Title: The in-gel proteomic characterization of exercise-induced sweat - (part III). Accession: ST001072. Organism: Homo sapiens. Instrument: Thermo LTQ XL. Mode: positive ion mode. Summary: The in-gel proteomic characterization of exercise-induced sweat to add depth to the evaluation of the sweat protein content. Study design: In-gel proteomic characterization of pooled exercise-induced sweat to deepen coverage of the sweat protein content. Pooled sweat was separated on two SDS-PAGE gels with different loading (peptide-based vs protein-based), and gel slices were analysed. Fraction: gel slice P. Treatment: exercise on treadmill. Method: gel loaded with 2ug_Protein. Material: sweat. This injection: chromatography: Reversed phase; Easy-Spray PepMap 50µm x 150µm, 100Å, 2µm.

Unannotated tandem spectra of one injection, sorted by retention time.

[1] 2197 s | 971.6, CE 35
Peak: 482.4, Intensity: 20
Peak: 496.1, Intensity: 43
Peak: 595.2, Intensity: 100
Peak: 613.3, Intensity: 39
Peak: 708.3, Intensity: 60
Peak: 712.4, Intensity: 18
Peak: 726.5, Intensity: 39
Peak: 807.4, Intensity: 20
Peak: 848.8, Intensity: 19
Peak: 905.2, Intensity: 19

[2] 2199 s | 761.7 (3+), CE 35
Peak: 605.6, Intensity: 37
Peak: 662.1, Intensity: 24
Peak: 744.3, Intensity: 24
Peak: 749.6, Intensity: 31
Peak: 750.3, Intensity: 100
Peak: 961.5, Intensity: 69
Peak: 1004.2, Intensity: 28
Peak: 1060.4, Intensity: 60
Peak: 1068.9, Intensity: 71
Peak: 1069.7, Intensity: 63

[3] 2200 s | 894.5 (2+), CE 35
Peak: 639.4, Intensity: 14
Peak: 750.4, Intensity: 11
Peak: 768.4, Intensity: 28
Peak: 786.4, Intensity: 11
Peak: 875.5, Intensity: 12
Peak: 876.5, Intensity: 13
Peak: 1002.6, Intensity: 100
Peak: 1131.7, Intensity: 49
Peak: 1230.7, Intensity: 21
Peak: 1641.8, Intensity: 13

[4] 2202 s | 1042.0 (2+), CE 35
Peak: 878.5, Intensity: 94
Peak: 896.5, Intensity: 58
Peak: 989.2, Intensity: 88
Peak: 991.7, Intensity: 77
Peak: 997.4, Intensity: 100
Peak: 998.3, Intensity: 91
Peak: 1023.9, Intensity: 55
Peak: 1024.9, Intensity: 75
Peak: 1120.7, Intensity: 52
Peak: 1205.6, Intensity: 51

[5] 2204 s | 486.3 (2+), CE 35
Peak: 173.1, Intensity: 22
Peak: 201.1, Intensity: 21
Peak: 386.2, Intensity: 19
Peak: 468.1, Intensity: 13
Peak: 469.2, Intensity: 7
Peak: 587.5, Intensity: 12
Peak: 658.5, Intensity: 55
Peak: 726.4, Intensity: 9
Peak: 771.6, Intensity: 100
Peak: 825.6, Intensity: 8

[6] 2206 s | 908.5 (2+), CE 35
Peak: 639.3, Intensity: 19
Peak: 768.3, Intensity: 20
Peak: 796.4, Intensity: 27
Peak: 1002.6, Intensity: 100
Peak: 1003.7, Intensity: 28
Peak: 1030.7, Intensity: 57
Peak: 1031.7, Intensity: 23
Peak: 1131.6, Intensity: 24
Peak: 1159.6, Intensity: 57
Peak: 1258.7, Intensity: 24

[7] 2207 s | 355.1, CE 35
Peak: 267.1, Intensity: 100
Peak: 268.9, Intensity: 2
Peak: 284.9, Intensity: 17
Peak: 336.4, Intensity: 3
Peak: 337.1, Intensity: 7
Peak: 339.1, Intensity: 5

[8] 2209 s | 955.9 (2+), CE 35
Peak: 881.2, Intensity: 8
Peak: 881.9, Intensity: 2
Peak: 890.2, Intensity: 100
Peak: 937.7, Intensity: 3
Peak: 938.7, Intensity: 5
Peak: 1030.6, Intensity: 2
Peak: 1360.6, Intensity: 2
Peak: 1778.9, Intensity: 15
Peak: 1779.8, Intensity: 7
Peak: 1791.0, Intensity: 2

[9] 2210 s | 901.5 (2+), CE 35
Peak: 764.4, Intensity: 15
Peak: 782.5, Intensity: 19
Peak: 882.7, Intensity: 45
Peak: 883.7, Intensity: 32
Peak: 1002.6, Intensity: 100
Peak: 1016.6, Intensity: 36
Peak: 1131.7, Intensity: 22
Peak: 1145.7, Intensity: 56
Peak: 1244.7, Intensity: 28
Peak: 1373.7, Intensity: 15

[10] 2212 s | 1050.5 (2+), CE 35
Peak: 875.5, Intensity: 42
Peak: 876.6, Intensity: 14
Peak: 893.5, Intensity: 94
Peak: 1032.6, Intensity: 20
Peak: 1033.3, Intensity: 27
Peak: 1094.6, Intensity: 8
Peak: 1189.7, Intensity: 31
Peak: 1190.6, Intensity: 23
Peak: 1207.6, Intensity: 100
Peak: 1694.8, Intensity: 11

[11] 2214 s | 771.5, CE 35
Peak: 359.3, Intensity: 6
Peak: 413.3, Intensity: 18
Peak: 458.3, Intensity: 11
Peak: 498.4, Intensity: 7
Peak: 512.3, Intensity: 19
Peak: 526.4, Intensity: 15
Peak: 604.7, Intensity: 100
Peak: 625.4, Intensity: 8
Peak: 640.1, Intensity: 16
Peak: 714.6, Intensity: 9

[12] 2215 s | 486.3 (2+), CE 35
Peak: 173.1, Intensity: 23
Peak: 201.1, Intensity: 18
Peak: 314.2, Intensity: 8
Peak: 386.3, Intensity: 22
Peak: 467.9, Intensity: 13
Peak: 587.5, Intensity: 10
Peak: 658.4, Intensity: 47
Peak: 726.4, Intensity: 11
Peak: 771.5, Intensity: 100
Peak: 825.5, Intensity: 8

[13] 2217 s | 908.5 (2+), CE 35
Peak: 639.4, Intensity: 21
Peak: 768.4, Intensity: 21
Peak: 796.5, Intensity: 30
Peak: 889.6, Intensity: 19
Peak: 890.6, Intensity: 26
Peak: 1002.7, Intensity: 100
Peak: 1030.7, Intensity: 60
Peak: 1131.7, Intensity: 20
Peak: 1159.7, Intensity: 61
Peak: 1258.8, Intensity: 22

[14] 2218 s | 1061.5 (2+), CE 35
Peak: 875.7, Intensity: 29
Peak: 915.6, Intensity: 100
Peak: 916.7, Intensity: 25
Peak: 929.5, Intensity: 29
Peak: 950.3, Intensity: 36
Peak: 1043.5, Intensity: 80
Peak: 1044.4, Intensity: 84
Peak: 1189.8, Intensity: 22
Peak: 1207.4, Intensity: 23
Peak: 1229.8, Intensity: 55

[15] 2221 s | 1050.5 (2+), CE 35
Peak: 875.6, Intensity: 47
Peak: 876.5, Intensity: 16
Peak: 893.5, Intensity: 87
Peak: 907.6, Intensity: 17
Peak: 1033.1, Intensity: 49
Peak: 1189.5, Intensity: 38
Peak: 1190.6, Intensity: 25
Peak: 1193.5, Intensity: 20
Peak: 1207.6, Intensity: 100
Peak: 1694.9, Intensity: 12

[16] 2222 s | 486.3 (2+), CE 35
Peak: 173.2, Intensity: 21
Peak: 201.0, Intensity: 22
Peak: 386.3, Intensity: 15
Peak: 467.4, Intensity: 6
Peak: 468.2, Intensity: 15
Peak: 587.4, Intensity: 11
Peak: 658.5, Intensity: 55
Peak: 726.3, Intensity: 11
Peak: 771.5, Intensity: 100
Peak: 825.4, Intensity: 8

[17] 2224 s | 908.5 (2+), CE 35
Peak: 768.3, Intensity: 19
Peak: 796.4, Intensity: 30
Peak: 890.6, Intensity: 18
Peak: 1002.6, Intensity: 100
Peak: 1003.6, Intensity: 33
Peak: 1030.6, Intensity: 61
Peak: 1131.6, Intensity: 19
Peak: 1159.7, Intensity: 57
Peak: 1160.8, Intensity: 20
Peak: 1258.8, Intensity: 25

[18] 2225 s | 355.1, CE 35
Peak: 267.0, Intensity: 100
Peak: 269.0, Intensity: 2
Peak: 285.0, Intensity: 13
Peak: 337.0, Intensity: 8
Peak: 339.1, Intensity: 5

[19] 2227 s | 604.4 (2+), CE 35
Peak: 490.1, Intensity: 35
Peak: 556.1, Intensity: 55
Peak: 568.1, Intensity: 29
Peak: 585.3, Intensity: 47
Peak: 586.2, Intensity: 100
Peak: 587.1, Intensity: 38
Peak: 594.8, Intensity: 38
Peak: 643.5, Intensity: 26
Peak: 714.4, Intensity: 37
Peak: 884.7, Intensity: 30

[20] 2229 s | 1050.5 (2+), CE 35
Peak: 875.5, Intensity: 42
Peak: 876.5, Intensity: 21
Peak: 893.4, Intensity: 94
Peak: 907.5, Intensity: 18
Peak: 1032.5, Intensity: 19
Peak: 1033.3, Intensity: 43
Peak: 1189.5, Intensity: 30
Peak: 1190.6, Intensity: 19
Peak: 1193.5, Intensity: 17
Peak: 1207.5, Intensity: 100

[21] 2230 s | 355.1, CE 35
Peak: 267.0, Intensity: 100
Peak: 285.0, Intensity: 16
Peak: 336.4, Intensity: 3
Peak: 337.2, Intensity: 8
Peak: 339.1, Intensity: 5

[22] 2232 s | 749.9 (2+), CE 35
Peak: 593.2, Intensity: 20
Peak: 625.8, Intensity: 16
Peak: 634.9, Intensity: 14
Peak: 666.4, Intensity: 53
Peak: 675.4, Intensity: 100
Peak: 684.3, Intensity: 18
Peak: 731.0, Intensity: 14
Peak: 731.8, Intensity: 28
Peak: 732.5, Intensity: 14
Peak: 888.7, Intensity: 16

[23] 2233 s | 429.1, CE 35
Peak: 319.0, Intensity: 5
Peak: 341.1, Intensity: 100
Peak: 358.7, Intensity: 9
Peak: 410.3, Intensity: 6
Peak: 411.1, Intensity: 12

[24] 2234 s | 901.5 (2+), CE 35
Peak: 764.5, Intensity: 29
Peak: 782.3, Intensity: 31
Peak: 874.5, Intensity: 23
Peak: 882.9, Intensity: 66
Peak: 883.6, Intensity: 45
Peak: 1002.6, Intensity: 100
Peak: 1016.6, Intensity: 48
Peak: 1131.6, Intensity: 29
Peak: 1145.6, Intensity: 58
Peak: 1655.9, Intensity: 23

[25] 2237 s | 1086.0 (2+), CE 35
Peak: 946.6, Intensity: 5
Peak: 964.5, Intensity: 100
Peak: 1048.6, Intensity: 8
Peak: 1067.9, Intensity: 5
Peak: 1068.8, Intensity: 5
Peak: 1189.6, Intensity: 23
Peak: 1190.6, Intensity: 12
Peak: 1207.6, Intensity: 97
Peak: 1694.8, Intensity: 11
Peak: 1894.8, Intensity: 4

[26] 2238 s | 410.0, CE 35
Peak: 184.1, Intensity: 19
Peak: 186.1, Intensity: 34
Peak: 200.1, Intensity: 26
Peak: 232.0, Intensity: 100
Peak: 264.0, Intensity: 36
Peak: 265.1, Intensity: 47
Peak: 266.1, Intensity: 99
Peak: 350.1, Intensity: 68
Peak: 391.2, Intensity: 18
Peak: 392.1, Intensity: 18

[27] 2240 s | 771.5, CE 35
Peak: 413.4, Intensity: 64
Peak: 458.4, Intensity: 45
Peak: 481.3, Intensity: 36
Peak: 498.4, Intensity: 38
Peak: 512.3, Intensity: 96
Peak: 526.4, Intensity: 97
Peak: 580.5, Intensity: 33
Peak: 604.4, Intensity: 100
Peak: 605.0, Intensity: 51
Peak: 625.5, Intensity: 46

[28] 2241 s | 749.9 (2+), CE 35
Peak: 666.5, Intensity: 20
Peak: 675.5, Intensity: 47
Peak: 729.3, Intensity: 38
Peak: 731.2, Intensity: 24
Peak: 732.1, Intensity: 50
Peak: 735.4, Intensity: 100
Peak: 737.5, Intensity: 21
Peak: 738.3, Intensity: 15
Peak: 1016.6, Intensity: 15
Peak: 1017.9, Intensity: 24

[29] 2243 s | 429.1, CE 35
Peak: 318.8, Intensity: 5
Peak: 341.0, Intensity: 100
Peak: 358.6, Intensity: 9
Peak: 368.0, Intensity: 2
Peak: 369.0, Intensity: 2
Peak: 410.4, Intensity: 7
Peak: 411.1, Intensity: 11

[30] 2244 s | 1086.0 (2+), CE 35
Peak: 946.5, Intensity: 7
Peak: 947.5, Intensity: 4
Peak: 964.5, Intensity: 100
Peak: 1048.6, Intensity: 7
Peak: 1068.6, Intensity: 8
Peak: 1189.6, Intensity: 22
Peak: 1190.6, Intensity: 13
Peak: 1207.5, Intensity: 97
Peak: 1278.6, Intensity: 4
Peak: 1695.0, Intensity: 10
